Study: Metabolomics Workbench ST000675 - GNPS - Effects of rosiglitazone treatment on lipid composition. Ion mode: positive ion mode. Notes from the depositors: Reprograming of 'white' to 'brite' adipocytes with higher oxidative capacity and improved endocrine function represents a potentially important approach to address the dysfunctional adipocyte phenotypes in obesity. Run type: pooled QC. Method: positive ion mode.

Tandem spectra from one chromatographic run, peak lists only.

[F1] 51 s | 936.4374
mz,intensity
119.0882,7
281.1367,10
393.0900,13
415.2140,100
432.2382,22
437.1892,5
449.1523,61
459.1950,3
505.2179,9
522.2469,31
936.4425,67

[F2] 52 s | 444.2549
mz,intensity
59.0635,9
102.1310,7
119.0847,14
119.0937,8
120.0907,2
159.0798,1
175.0561,7
235.1538,3
287.0702,11
343.1230,13
343.1379,30
343.1570,4
399.1986,33
399.2200,2
427.1230,9
427.2114,14
427.2234,5
444.2516,100

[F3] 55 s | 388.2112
mz,intensity
157.1029,3
159.1235,2
163.0720,11
175.0143,5
185.1373,1
221.1544,3
231.0735,1
315.1351,26
328.0862,1
343.1518,4
371.1916,17
371.2047,40
388.2128,100

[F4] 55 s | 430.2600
mz,intensity
59.0669,6
77.0356,4
83.0521,3
88.1150,33
105.0695,8
111.0491,2
115.0739,7
133.0661,94
251.1266,69
263.1221,18
279.1103,9
413.2042,4
413.2306,9
430.2549,100

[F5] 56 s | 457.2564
mz,intensity
59.0640,14
59.0674,16
59.0712,3
119.0839,24
133.0973,30
161.1298,47
337.1978,65
457.2626,100

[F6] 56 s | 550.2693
mz,intensity
105.0697,1
119.0476,1
260.9958,4
265.1125,1
320.0852,1
337.0304,2
385.1725,1
393.0903,11
399.1747,1
449.1498,25
477.1662,3
494.1893,2
494.2111,14
505.2229,4
533.2533,3
550.2758,100

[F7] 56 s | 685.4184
mz,intensity
140.1465,13
221.0872,3
235.0564,4
282.0537,10
289.2260,100
356.0798,4
430.0988,4
569.0861,20
569.1126,8

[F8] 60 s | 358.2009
mz,intensity
91.0521,9
119.0614,6
121.0715,5
135.0912,20
149.0228,24
152.0608,7
167.0826,3
196.9151,4
205.0830,6
205.1009,5
228.0934,3
229.0325,5
239.0753,3
256.9658,14
297.9857,4
313.1438,28
341.0964,79
358.2018,100

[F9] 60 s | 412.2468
mz,intensity
83.0872,15
88.1133,2
91.0521,3
100.1128,100
119.0968,2
133.0612,3
133.0760,2
199.1177,8
217.0572,12
261.0478,9
279.0585,2
280.0638,2
351.8964,5
377.2816,3
394.3285,4
412.2479,87

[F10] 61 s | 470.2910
mz,intensity
74.0939,3
217.0523,11
411.1065,8
411.1280,16
435.3548,8
470.2928,100

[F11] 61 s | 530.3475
mz,intensity
59.0665,2
74.0931,4
74.1012,3
88.1150,3
119.0853,2
132.1317,1
217.1084,6
474.1281,9
485.2532,9
530.3464,100

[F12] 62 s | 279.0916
mz,intensity
57.0744,4
65.0411,3
98.9759,13
121.0286,4
149.0237,100
158.9981,11
159.0342,4
201.0420,5
205.0882,10
219.0226,3
219.0514,3
279.0941,16

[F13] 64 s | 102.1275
mz,intensity
58.0695,5
60.0472,93
60.0835,15
72.0846,3
74.1001,8
84.0826,3
102.1295,100

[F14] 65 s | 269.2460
mz,intensity
81.0675,8
97.1015,18
98.9818,9
252.1658,100

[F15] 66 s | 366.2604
mz,intensity
88.0796,5
88.1125,100
143.0825,4
149.0241,6
261.0806,5
265.1339,4
279.0962,17
331.2743,4
348.2706,3
366.2601,30

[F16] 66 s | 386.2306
mz,intensity
57.0749,4
74.0976,8
119.0840,14
131.0884,5
135.0821,4
159.0799,15
173.1313,14
183.1229,5
187.1110,3
201.1205,8
215.1427,40
219.1385,20
257.0630,6
313.1223,100
341.0941,4
369.1750,14
369.1970,47
369.2539,5

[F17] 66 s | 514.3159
mz,intensity
83.0871,3
100.1074,2
100.1161,5
119.0881,6
319.0673,2
415.2193,15
454.1563,1
456.3140,2
514.3174,100

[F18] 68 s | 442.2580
mz,intensity
119.0879,22
135.0781,13
263.1212,13
263.1346,3
397.2031,100
442.2556,35

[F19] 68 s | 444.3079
mz,intensity
119.0862,6
199.0729,8
299.1599,7
398.1957,5
399.2026,5
399.2185,13
399.2451,100
427.1978,17
427.2997,17

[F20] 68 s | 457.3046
mz,intensity
59.0644,100
60.0684,5
119.0878,45
156.1386,9
157.1463,17
161.1303,48
161.1390,26
337.2071,70

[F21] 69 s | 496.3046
mz,intensity
100.1129,39
133.0681,1
273.0181,4
397.2083,15
438.1922,8
455.1354,27
496.3106,100

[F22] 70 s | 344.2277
mz,intensity
98.9851,16
152.0598,4
153.0697,5
174.9915,12
215.0253,4
215.0405,2
228.0922,6
229.0983,3
233.0324,5
250.9991,11
251.0429,6
327.0103,21
327.0777,100

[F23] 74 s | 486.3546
mz,intensity
88.1072,3
88.1161,17
100.1191,6
486.3555,100

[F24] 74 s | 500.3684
mz,intensity
102.1281,6
119.0838,20
119.0917,13
127.0431,14
164.0042,31
337.2768,100
374.9851,47
455.2607,77
457.2281,65
500.3625,41

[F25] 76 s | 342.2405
mz,intensity
69.0700,13
74.0929,7
119.0842,15
125.0930,3
147.1092,3
175.1120,4
277.1063,14
293.2006,23
301.0769,14
325.1518,24
325.2408,37
342.2388,100

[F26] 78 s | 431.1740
mz,intensity
205.0382,2
223.0497,9
243.0219,3
279.1135,17
319.0495,4
335.1715,3
375.1170,17
431.1768,100

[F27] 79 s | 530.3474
mz,intensity
88.1122,22
131.0777,4
133.0947,3
269.2229,4
269.2379,2
330.2769,5
389.2719,100

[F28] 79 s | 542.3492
mz,intensity
88.1101,3
100.1067,17
133.0625,7
133.0885,11
221.1469,10
327.2035,12
371.2332,38
469.1228,13
482.1617,11
483.2423,36
525.1757,100
525.3954,34
525.4360,4
542.3517,95

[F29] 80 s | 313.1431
mz,intensity
65.0474,3
91.0534,67
121.0280,7
149.0235,100
205.0838,14

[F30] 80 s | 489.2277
mz,intensity
59.0634,24
119.0849,4
133.0608,8
428.9815,7
472.2761,14
489.2336,100

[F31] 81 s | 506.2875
mz,intensity
105.0682,25
113.0555,2
119.0484,5
121.0652,2
249.1076,8
293.0965,3
365.2637,100
369.1675,12
489.1730,7
489.2240,77
506.2825,75

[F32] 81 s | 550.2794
mz,intensity
119.0810,6
119.0887,3
133.0828,3
309.2673,14
399.1649,22
449.1467,6
449.1721,11
490.0695,18
523.8242,12
532.3575,56
533.2613,100
550.2797,44

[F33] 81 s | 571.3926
mz,intensity
57.0766,4
133.0901,9
155.0682,2
184.0711,2
309.2736,28
309.2896,9
360.2588,12
437.1924,7
449.1356,10
465.2265,7
466.2225,14
545.3531,34
545.3791,11
553.8579,4
553.8855,40
562.8876,4
571.3925,100

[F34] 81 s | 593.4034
mz,intensity
119.0850,37
133.0673,26
239.1509,10
265.2511,8
280.1247,12
309.2779,73
413.1969,14
414.1907,9
414.2054,9
437.3148,10
451.1495,15
547.2545,33
548.2758,68
567.3691,70
575.2659,15
575.8857,97
576.3616,11
593.3986,100

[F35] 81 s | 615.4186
mz,intensity
133.0885,16
161.0951,5
217.1531,9
309.2747,23
309.3008,3
495.3719,11
495.3907,4
589.4019,12
597.9031,15
615.4162,100

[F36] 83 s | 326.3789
mz,intensity
59.0549,7
88.1137,10
100.1153,2
153.0981,1
177.0975,2
181.1709,6
186.2230,10
225.1234,4
267.1632,22
268.1566,4
281.2036,2
291.2343,2
308.2680,3
308.3039,4
309.1570,4
309.2268,5
309.2509,6
326.3781,100

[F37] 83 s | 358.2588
mz,intensity
135.0920,10
145.1036,4
149.0246,4
165.0675,5
191.1000,2
215.0174,3
229.0410,6
247.0541,2
256.9684,15
281.2107,3
309.2023,19
313.1358,9
341.0945,100
341.3022,5

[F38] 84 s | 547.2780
mz,intensity
59.0625,4
59.0684,12
119.0854,25
133.0706,24
341.1379,38
383.1357,100
425.0589,32
441.1383,44
443.1178,44
529.3607,18
545.5278,12

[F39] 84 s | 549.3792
mz,intensity
89.0602,4
120.0959,6
133.0820,16
177.1163,3
184.0732,24
185.0792,8
247.2483,6
309.2797,48
341.1292,45
489.1704,13
523.3439,49
531.8663,70
532.2021,34
532.3710,41
540.8535,14
549.3766,100

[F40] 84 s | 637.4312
mz,intensity
89.0586,8
133.0859,9
283.2617,3
287.1492,6
309.2806,38
327.2114,14
331.1742,5
459.2808,2
463.2426,2
517.3567,15
554.2620,2
574.2389,9
577.3179,2
611.4027,21
619.9052,28
619.9319,14
620.4176,4
637.4288,100

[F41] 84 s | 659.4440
mz,intensity
309.2831,7
547.3292,2
599.3517,5
599.3742,3
633.4099,8
633.4272,5
641.9099,42
642.4213,22
650.9329,11
659.4401,100

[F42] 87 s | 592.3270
mz,intensity
119.0848,15
129.0577,1
133.0634,5
133.0818,2
171.1093,2
279.1204,2
279.1392,3
413.1883,7
427.1672,5
428.0916,1
428.1851,2
433.2966,1
547.2694,42
592.3248,100

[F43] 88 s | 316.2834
mz,intensity
71.0880,3
91.0528,23
91.0624,4
92.0568,4
92.0625,11
93.0694,18
115.0568,32
116.0569,30
117.0702,67
118.0746,100
137.0984,13
256.9715,12
257.2442,18
258.2696,24
281.2343,25
299.2418,58

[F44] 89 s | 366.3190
mz,intensity
84.0873,3
85.1012,3
88.1149,36
89.0647,5
133.0814,3
195.1226,37
222.1263,5
223.1139,13
223.1213,8
267.1648,3
279.0945,59
282.1759,8
306.2492,9
308.1750,6
349.2968,100

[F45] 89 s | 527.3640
mz,intensity
89.0600,11
129.0569,4
133.0900,4
265.2537,11
309.2820,54
467.1575,11
469.1508,26
501.3358,42
509.8421,72
509.8579,20
518.8427,8
527.3566,100
527.3687,13

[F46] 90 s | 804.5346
mz,intensity
133.0888,1
308.2717,2
309.2857,11
760.2372,3
796.0128,5
804.5392,100

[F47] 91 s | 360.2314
mz,intensity
77.0379,4
88.1102,4
105.0345,29
163.0774,100
343.0930,8
343.1557,79
343.2786,15

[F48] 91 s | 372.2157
mz,intensity
119.0841,12
129.0705,5
133.0655,22
143.0800,5
144.0951,15
159.1161,100
205.1199,5
283.2602,7
309.1853,3
355.1092,11
355.1213,11
355.1816,23

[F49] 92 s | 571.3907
mz,intensity
89.0635,22
133.0865,15
309.2723,25
309.2833,21
327.1971,3
545.3616,100
553.8710,53
553.8991,7
554.3731,14
562.8778,3
571.3875,78

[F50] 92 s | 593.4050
mz,intensity
89.0613,4
119.0828,5
120.0887,5
177.1122,5
265.2514,5
283.2543,5
309.2818,36
414.1924,5
415.2574,4
533.1542,4
533.2601,6
547.2827,4
548.2702,16
567.3701,33
575.8939,54
584.8923,12
584.9117,5
593.4073,100

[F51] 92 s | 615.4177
mz,intensity
59.0656,10
89.0620,2
117.0885,4
199.0998,5
261.1124,12
309.2843,21
371.2225,7
555.2308,9
597.9103,25
615.4177,100

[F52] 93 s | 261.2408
mz,intensity
54.9937,9
91.0598,6
98.9781,100
99.9795,21
140.0034,44
141.0076,46
141.0354,27
159.0364,30
160.0283,12
160.0452,32
201.0323,9
201.0603,18

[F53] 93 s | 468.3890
mz,intensity
89.0586,9
133.0861,19
177.1122,13
239.1530,2
283.1741,60
451.3632,19
451.3914,1
468.3863,100

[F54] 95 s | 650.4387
mz,intensity
88.1156,1
89.0628,2
133.0905,12
177.1077,4
184.0758,4
279.0903,1
309.2796,13
309.2908,2
563.3951,3
633.4177,18
641.8933,1
641.9270,45
642.4388,9
650.4390,100

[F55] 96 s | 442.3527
mz,intensity
88.1164,23
119.0854,5
263.1243,10
313.0032,58
327.2907,30
369.0422,14
369.0633,99
425.1205,100

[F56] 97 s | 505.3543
mz,intensity
59.0618,4
137.0710,17
149.1292,6
175.0951,6
241.0599,5
265.2454,13
309.2694,56
364.2858,18
364.3081,9
383.1622,6
389.1135,22
389.1347,34
445.1866,66
461.1552,10
479.3241,76
487.8300,67
496.8396,7
505.3560,100

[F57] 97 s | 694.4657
mz,intensity
89.0580,2
133.0881,5
177.1123,3
253.2510,5
265.2578,11
309.2790,29
323.2631,3
579.5352,68
677.4327,4
677.4577,16
685.9387,19
685.9742,27
686.4331,11
692.2343,7
694.4677,100

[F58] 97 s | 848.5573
mz,intensity
309.2759,22
639.4368,7
685.2208,5
830.3425,6
840.0482,22
840.5269,8
848.5475,100

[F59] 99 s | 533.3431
mz,intensity
119.0890,10
119.0957,5
533.3398,100

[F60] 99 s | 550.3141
mz,intensity
74.1003,6
119.0873,57
120.0881,7
125.0048,3
133.0653,16
147.0615,3
184.0747,81
237.1666,83
297.1338,20
309.1378,28
522.1893,21
523.8668,10
532.8516,5
533.2700,21
533.2960,100
550.3173,10

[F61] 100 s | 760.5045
mz,intensity
89.0602,4
155.0709,9
177.1031,6
281.0546,3
309.2786,25
698.2532,7
743.4937,14
751.9790,26
752.0004,14
760.5098,100

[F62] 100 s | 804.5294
mz,intensity
177.1163,3
265.2571,4
309.2801,21
796.0055,2
796.0263,12
804.5359,100

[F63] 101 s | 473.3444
mz,intensity
59.0636,21
473.3444,100

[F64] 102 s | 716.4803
mz,intensity
133.0847,4
309.2807,36
699.4492,10
707.9296,16
707.9654,49
708.4758,7
716.4789,100

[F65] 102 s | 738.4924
mz,intensity
89.0574,3
133.0875,3
177.1094,7
195.1208,2
309.2764,25
309.2895,5
415.2654,9
678.1727,6
721.4275,4
721.4799,21
729.9622,4
729.9734,16
730.0178,9
730.4695,6
738.4954,100

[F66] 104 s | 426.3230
mz,intensity
89.0606,27
90.0666,7
100.1164,29
133.0697,25
133.0914,25
155.0110,36
177.1199,57
179.1138,19
240.1482,33
241.1540,100
318.1935,64
318.2090,64
326.6981,65
409.3440,87

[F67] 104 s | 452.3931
mz,intensity
133.0852,12
452.3946,100

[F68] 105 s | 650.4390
mz,intensity
89.0622,8
133.0870,19
133.1031,3
177.1144,5
309.2791,76
467.1629,3
534.3308,8
589.2199,3
590.1384,8
633.4184,74
641.9265,90
650.4367,100

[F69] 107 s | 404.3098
mz,intensity
61.0314,5
105.0685,6
121.0692,27
177.1084,8
177.1638,5
214.9891,8
223.0693,14
281.0540,13
296.1792,30
303.2404,10
331.1254,14
343.2031,25
344.1997,100
355.2450,15
360.1945,37
363.0722,40
387.1780,71
404.3097,24

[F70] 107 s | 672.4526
mz,intensity
89.0623,2
309.2740,11
309.2847,21
363.1776,3
532.3312,13
547.0247,4
599.2602,9
655.3098,59
655.4279,4
663.9360,20
672.4515,100

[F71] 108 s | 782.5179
mz,intensity
89.0620,1
133.0858,5
177.1095,2
243.1224,1
309.2792,25
357.1896,1
371.2358,1
503.2892,1
507.2816,2
551.3030,1
697.4247,2
724.5286,2
738.3560,1
738.3923,2
764.9988,2
765.5063,5
774.0076,31
782.5183,100

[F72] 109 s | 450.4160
mz,intensity
88.1107,26
244.9972,2
321.0287,15
377.0848,8
377.1040,8
433.1474,100
433.1696,44

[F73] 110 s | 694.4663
mz,intensity
131.0730,1
133.0867,4
177.1123,6
309.2787,39
485.1959,6
579.5060,2
579.5361,16
588.2982,2
634.1776,4
634.2842,7
634.3162,4
677.4451,11
685.9579,27
694.4651,100

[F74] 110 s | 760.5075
mz,intensity
89.0630,5
131.0730,1
133.0858,3
177.1157,2
239.1571,2
243.1246,2
283.1802,4
309.2776,30
353.2208,1
375.2057,4
411.2185,3
473.2682,6
532.3215,3
743.4858,4
751.9923,36
752.4874,2
758.0768,4
760.5001,100
